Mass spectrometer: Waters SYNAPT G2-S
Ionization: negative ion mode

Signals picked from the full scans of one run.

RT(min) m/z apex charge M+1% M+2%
0.17 221.841 2.6e2 - - -
0.22 145.930 5.2e2 - - -
0.24 330.841 2.5e2 - - -
0.34 146.960 3.3e2 - - -
0.36 330.838 3.1e2 - - -
0.36 136.922 2.4e2 - - -
0.37 352.818 2.6e2 - - -
0.44 241.883 3.4e2 - - -
0.45 239.900 2.6e2 - - -
0.47 152.894 2.7e2 - - -
0.49 152.917 2.8e2 - - -
0.54 304.907 5.9e2 - - -
0.56 116.985 1.7e3 - - -
0.59 136.939 4.7e3 - - -
0.59 232.920 4.0e3 - - -
0.62 307.148 4.0e3 - - -
0.62 145.098 9.7e2 - - -
0.64 112.985 3.1e3 - - -
0.64 126.003 5.9e2 - - -
0.65 135.029 3.2e3 - - -
0.65 215.032 1.6e3 - - -
0.65 124.991 1.5e3 - - -
0.65 391.096 7.7e2 - - -
0.67 177.039 4.5e3 - - -
0.67 191.055 4.2e3 - - -
0.67 165.039 4.1e3 - - -
0.67 351.053 4.0e3 - - -
0.67 152.001 3.2e3 - - -
0.67 466.117 2.7e3 - - -
0.67 300.036 2.5e3 - - -
0.67 114.030 1.9e3 - - -
0.67 143.034 9.1e2 - - -
0.67 132.030 7.4e2 - - -
0.67 257.123 7.0e2 - - -
0.67 154.061 6.2e2 - - -
0.67 267.070 6.1e2 - - -
0.67 262.055 4.3e2 - - -
0.69 144.030 3.5e3 - - -
0.69 117.019 3.3e3 - - -
0.69 701.181 2.9e3 - - -
